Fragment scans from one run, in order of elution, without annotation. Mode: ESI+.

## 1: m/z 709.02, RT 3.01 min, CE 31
220.24 14
237.16 57
269.28 9
336.32 42
337.29 8
465.43 10
477.22 13
495.28 100
496.39 32
552.57 6
578.36 27
579.63 6
591.42 6
594.32 23
595.36 11
609.18 10
629.17 6
644.47 7
655.62 16
659.08 20
659.93 9
662.04 8
664.71 23
665.38 45
670.83 33
671.82 8
675.42 28
676.22 34
678.96 7
679.61 14
680.50 6
683.83 9
690.45 6
693.10 15
696.91 40
697.54 23

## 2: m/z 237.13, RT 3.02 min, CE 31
178.04 21
179.11 2
195.02 100
196.09 10
209.17 3
219.08 3
220.07 25
221.05 3

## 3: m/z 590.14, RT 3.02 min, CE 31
181.12 3
217.14 8
245.02 18
246.08 2
341.22 3
359.21 2
416.16 5
480.94 8
500.32 3
518.10 3
524.67 3
528.11 4
529.14 30
530.18 3
531.35 5
535.52 5
545.19 3
546.04 4
552.66 5
556.35 100
557.36 8
558.75 3
561.44 3
562.90 6
563.94 6
566.94 9
571.14 3
576.91 24
578.00 2
581.28 31

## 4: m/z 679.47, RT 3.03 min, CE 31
235.19 56
236.23 7
263.14 39
334.03 8
434.97 5
449.11 14
488.35 5
543.11 10
557.97 23
562.73 7
564.06 100
565.07 13
578.24 16
591.04 5
600.68 41
601.54 13
604.83 9
606.57 15
607.25 7
609.43 41
613.59 35
614.27 10
621.11 7
632.04 7
634.20 11
637.82 7
638.46 6
640.83 7
641.79 5
650.15 5
655.40 10
656.26 5
659.03 6
667.98 6
668.69 22
669.81 13

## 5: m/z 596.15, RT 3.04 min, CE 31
181.14 2
217.08 9
245.03 19
319.16 3
359.22 4
416.22 9
431.13 2
488.71 6
500.21 4
518.00 4
527.99 4
529.11 2
530.30 2
534.79 22
535.40 5
544.99 4
546.17 7
557.91 8
558.93 3
560.16 2
562.37 3
563.28 15
564.14 100
565.84 3
567.90 3
568.63 27
569.67 5
578.23 4
581.94 3
582.77 25
583.69 2
586.17 13
586.89 45
587.70 3

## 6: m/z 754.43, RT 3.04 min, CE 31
315.23 5
377.39 10
450.26 6
460.16 5
478.16 17
531.57 5
542.22 8
559.21 53
560.03 30
561.29 5
577.20 20
578.26 9
589.94 6
596.10 20
596.79 6
601.83 8
630.27 11
631.30 7
648.43 10
650.95 4
651.91 5
661.09 5
669.87 21
670.62 10
699.23 6
699.84 17
700.56 5
704.35 100
705.32 12
707.41 5
708.26 65
716.54 5
739.16 12
740.40 5
741.31 9
745.10 11

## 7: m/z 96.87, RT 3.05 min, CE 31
55.14 31
66.97 2
69.15 100
79.17 33
80.18 4
97.09 10

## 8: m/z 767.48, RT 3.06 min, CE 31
377.29 9
507.10 8
512.17 12
521.02 44
556.29 14
561.62 28
562.57 12
570.17 31
570.96 22
591.70 11
597.12 29
605.95 23
627.89 11
644.62 57
645.36 29
656.32 20
663.54 26
664.53 14
669.85 21
674.14 41
674.99 19
681.54 46
687.43 46
694.82 14
699.12 32
728.06 36
729.11 9
736.22 57
737.03 21
739.65 13
746.46 8
752.09 17
753.25 12
755.25 100
755.99 92
756.93 34

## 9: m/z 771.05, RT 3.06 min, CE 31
304.88 2
452.41 5
453.32 3
495.40 2
513.19 3
600.15 4
608.40 13
609.38 5
631.31 2
649.35 2
650.11 4
664.35 5
683.85 5
687.31 4
693.48 58
694.61 4
695.48 2
698.84 3
699.58 4
707.29 3
710.91 2
717.02 32
717.98 6
720.29 12
721.16 3
724.24 12
726.35 100
727.25 20
728.28 4
745.91 5
746.71 2
748.42 3
749.37 3

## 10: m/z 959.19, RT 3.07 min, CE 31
563.28 22
605.39 23
644.63 43
663.62 31
664.43 41
681.51 34
755.42 27
764.56 21
771.65 47
776.20 21
793.45 29
830.63 34
836.47 46
852.93 31
861.35 20
874.70 54
877.67 26
878.46 30
879.72 22
887.22 28
888.65 21
889.27 33
897.82 37
898.72 47
905.08 31
915.93 37
920.00 100
920.66 67
924.33 31
932.63 23
941.91 31
942.84 55
944.16 48
945.94 43
946.75 32
948.67 21

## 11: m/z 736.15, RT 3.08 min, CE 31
332.08 11
377.20 53
378.28 6
431.11 31
432.42 9
448.06 22
449.15 7
458.53 7
459.21 12
476.23 30
530.17 9
547.26 14
550.26 7
562.67 17
568.48 74
569.25 29
605.50 25
606.35 16
611.28 19
617.54 6
660.12 8
660.74 9
662.31 8
673.86 10
675.22 6
678.25 7
679.48 61
682.82 58
691.68 7
702.30 8
706.50 6
711.49 21
712.21 5
717.42 100
718.33 12
723.01 25

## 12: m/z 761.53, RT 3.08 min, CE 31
250.13 6
278.09 8
315.17 7
377.33 14
450.26 10
460.18 12
478.20 26
542.23 8
559.19 35
560.30 28
568.59 79
569.57 6
577.21 29
578.18 7
605.70 29
611.36 13
613.31 6
630.24 14
631.35 6
648.15 13
660.64 8
679.52 42
680.45 6
702.69 7
706.51 8
707.17 17
711.10 100
711.89 48
717.44 64
718.35 13
732.11 7
736.69 6
739.12 9
745.35 8
748.55 29
749.84 6

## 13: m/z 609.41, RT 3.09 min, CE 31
201.10 5
315.25 3
377.24 4
426.76 8
430.17 3
446.87 3
454.40 4
458.87 3
478.09 8
495.83 9
509.79 5
532.49 11
533.53 3
538.38 18
550.28 3
559.15 13
560.15 8
561.17 3
562.27 3
566.03 12
568.73 100
570.34 8
571.01 4
577.21 19
578.25 6
583.55 5
589.16 4
590.37 9
591.42 4
593.60 4
595.22 24
596.65 4
597.30 3
598.97 12
599.57 45
600.43 4

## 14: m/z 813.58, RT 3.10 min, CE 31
389.81 2
414.21 3
493.21 3
513.32 3
537.49 8
600.15 7
631.46 3
649.54 7
684.05 7
687.35 4
693.47 59
694.84 2
698.84 3
699.72 4
716.92 21
717.60 12
720.54 8
721.49 4
726.52 100
727.92 4
749.66 2
758.51 5
759.68 3
763.39 3
766.36 18
767.29 10
773.25 2
778.44 19
779.46 6
780.37 3
784.60 2
786.50 3
788.81 4
790.91 25
791.60 32
792.64 7

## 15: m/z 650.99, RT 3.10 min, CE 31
295.84 3
331.37 2
345.26 2
381.46 5
389.96 100
390.95 5
439.35 4
454.27 4
564.36 5
565.47 5
582.27 19
583.42 6
587.14 2
590.34 5
593.92 4
611.82 2
618.89 21
620.09 3
633.24 3

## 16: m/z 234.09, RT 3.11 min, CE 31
217.14 100

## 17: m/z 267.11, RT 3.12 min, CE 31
207.11 5
208.10 24
225.06 100
226.11 4
249.11 27
250.10 16

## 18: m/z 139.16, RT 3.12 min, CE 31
81.09 4
83.02 8
93.08 3
95.07 7
96.05 2
97.11 2
101.14 2
107.14 10
110.16 6
111.19 46
112.08 3
121.06 100
122.17 5
139.09 38

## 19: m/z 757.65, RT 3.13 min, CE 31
250.28 9
315.22 10
377.25 14
430.26 10
450.20 11
460.13 20
461.22 9
478.16 36
542.16 16
559.22 48
560.27 27
563.85 85
564.89 9
576.52 9
577.28 33
578.24 17
600.79 33
606.51 18
630.19 23
648.24 21
655.73 27
674.58 35
675.28 15
679.37 11
698.89 10
703.33 40
707.31 80
707.95 100
708.90 10
712.73 87
723.42 9
732.40 10
742.08 13
743.47 13
744.51 36
746.62 15

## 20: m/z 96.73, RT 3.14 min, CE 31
55.07 69
67.28 5
68.00 3
69.15 79
79.09 100

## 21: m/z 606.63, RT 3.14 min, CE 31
201.17 7
315.21 3
377.24 5
423.38 9
430.29 5
455.30 6
478.13 9
488.66 3
491.98 4
492.59 4
506.39 7
532.23 8
532.90 4
534.85 21
555.53 3
558.17 4
559.07 14
560.28 4
561.27 4
562.79 19
563.97 100
564.90 6
567.42 7
568.57 6
577.18 23
578.15 8
582.65 6
583.48 6
587.10 5
589.09 3
590.59 5
591.69 37
592.88 4
594.84 44
595.61 23
596.38 11

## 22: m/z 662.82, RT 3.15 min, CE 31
217.19 3
519.61 2
590.53 14
623.49 100
650.51 25

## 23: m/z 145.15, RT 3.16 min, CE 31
85.08 100
86.07 6
89.05 2
99.11 3
103.14 5
127.05 49

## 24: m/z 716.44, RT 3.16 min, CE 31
506.78 11
511.70 11
512.32 8
520.75 33
521.41 19
556.61 20
559.16 30
561.98 35
563.84 9
570.48 100
571.50 13
592.51 9
596.00 15
597.02 33
601.87 27
606.02 68
606.96 9
610.02 36
630.64 16
634.79 23
635.50 10
651.05 42
663.32 38
664.11 22
665.19 8
669.96 88
670.56 32
671.25 13
675.65 16
696.22 10
700.07 9
702.30 54
703.12 13
704.19 20
705.37 10
707.76 15

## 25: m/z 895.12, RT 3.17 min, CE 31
521.00 5
559.28 10
570.36 4
596.38 5
603.28 5
605.47 7
664.28 9
707.88 4
716.24 5
744.99 4
745.60 7
746.31 4
763.46 6
775.89 5
785.47 4
789.26 8
801.87 5
804.65 5
806.91 8
807.93 5
813.14 21
814.16 5
815.96 5
829.30 12
830.14 5
838.25 100
839.20 22
840.24 5
845.23 7
846.37 9
860.52 8
877.50 10
878.61 10
879.36 7
881.87 12
884.68 7

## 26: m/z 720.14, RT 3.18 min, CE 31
250.21 12
278.10 7
315.16 6
377.26 12
450.31 6
459.92 6
460.82 6
478.14 33
513.53 45
514.19 15
542.11 7
550.44 28
556.31 11
559.21 43
560.15 15
561.24 10
577.27 23
578.32 7
605.79 9
613.24 8
624.30 31
625.24 8
630.23 9
631.20 7
648.20 18
661.24 15
662.51 42
665.77 24
669.88 100
670.59 19
691.09 8
699.60 18
705.04 38
705.93 14
706.75 22
708.15 10

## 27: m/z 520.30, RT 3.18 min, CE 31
503.19 100

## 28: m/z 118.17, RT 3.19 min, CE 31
72.08 100

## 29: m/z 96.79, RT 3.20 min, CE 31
55.07 46
57.32 6
66.97 6
68.23 5
69.15 100
79.17 83
80.09 7

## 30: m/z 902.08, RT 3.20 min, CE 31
563.37 4
568.46 4
570.49 6
605.30 5
606.20 3
663.53 6
717.12 5
727.69 5
739.23 5
754.39 7
760.54 6
763.35 7
776.50 6
785.26 4
798.90 11
816.56 5
817.24 4
822.54 10
829.74 5
843.23 11
844.25 10
849.99 3
852.28 100
853.16 30
855.38 7
862.75 7
863.71 8
867.41 10
873.44 6
877.48 8
878.57 11
882.79 5
886.80 7
887.84 4
888.70 5
890.46 6

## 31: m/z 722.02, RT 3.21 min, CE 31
377.20 8
512.06 17
512.96 11
520.78 39
521.51 22
548.09 11
556.33 15
556.99 15
561.55 23
562.52 17
564.40 7
568.67 35
570.04 18
570.71 100
591.92 8
597.15 27
599.30 9
605.67 56
606.55 23
611.30 29
612.59 14
617.12 35
637.77 9
641.89 26
660.34 52
663.25 18
663.90 19
664.61 8
678.34 11
679.04 29
679.72 97
682.68 19
705.85 25
706.96 7
711.04 40
711.77 48

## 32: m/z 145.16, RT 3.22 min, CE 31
85.08 100
86.08 6
89.16 3
99.07 3
103.16 5
127.05 45

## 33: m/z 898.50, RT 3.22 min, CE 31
520.82 5
562.91 5
563.85 8
570.42 5
605.50 4
655.64 4
663.50 6
674.54 4
712.83 6
732.14 6
755.62 7
763.45 5
768.02 6
769.36 4
776.82 5
787.93 5
788.53 6
794.26 8
796.30 4
804.95 6
806.23 4
811.73 5
813.24 7
817.88 15
823.11 6
836.21 13
845.25 100
846.12 22
859.53 8
864.08 14
877.52 13
878.60 9
879.66 6
882.59 6
885.24 6
886.96 4

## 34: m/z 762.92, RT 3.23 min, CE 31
521.01 3
570.46 4
573.64 3
599.38 3
637.96 2
663.18 3
669.76 3
681.49 3
686.32 6
687.57 2
690.98 31
711.02 2
714.51 7
717.98 3
723.96 100
739.39 3
744.93 2
747.73 2
751.58 3

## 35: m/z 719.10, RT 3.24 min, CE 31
507.01 12
512.16 15
520.99 53
521.99 7
547.90 7
548.67 5
553.02 5
556.45 21
561.65 29
562.51 17
563.74 21
564.39 11
570.37 51
571.05 20
591.83 6
597.14 22
601.02 12
605.69 18
606.46 26
607.36 5
609.31 12
613.64 29
634.24 8
638.53 20
655.73 40
656.66 5
663.53 22
664.36 12
674.80 100
679.54 7
701.24 10
703.52 11
705.45 5
706.86 35
707.63 29
708.43 7

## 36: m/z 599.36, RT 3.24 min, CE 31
373.26 4
382.45 6
423.33 7
430.29 5
431.07 4
439.48 5
492.05 6
506.39 5
507.49 5
512.04 6
520.74 14
521.43 10
523.85 4
534.86 12
539.83 4
542.90 8
543.69 4
556.50 5
559.31 4
561.28 3
562.60 47
563.99 100
564.94 9
566.54 7
567.46 4
568.54 9
570.27 15
570.94 22
576.66 20
577.53 6
579.99 4
581.04 4
582.44 7
585.88 6
587.83 3
589.08 4

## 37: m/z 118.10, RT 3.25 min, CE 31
72.06 100

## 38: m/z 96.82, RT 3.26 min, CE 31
55.21 13
69.15 100
79.16 43

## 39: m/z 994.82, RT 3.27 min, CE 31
385.17 3
822.62 6
860.52 3
861.24 5
866.08 15
866.69 100
883.69 4
884.42 2
890.28 10
922.15 7
927.31 2
927.93 43
950.13 8
950.88 6

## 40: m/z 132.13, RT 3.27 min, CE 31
86.13 100

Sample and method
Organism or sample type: Rattus norvegicus
Mass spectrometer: Thermo Q Exactive Orbitrap
This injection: material: brain tissue; method: positive mode, reversed phase C18-PFP; chromatography: Reversed phase; ACE Excel 2 C18-PFP (100 x 2.1mm, 2um)
Project: Cocaine administration and withdrawal
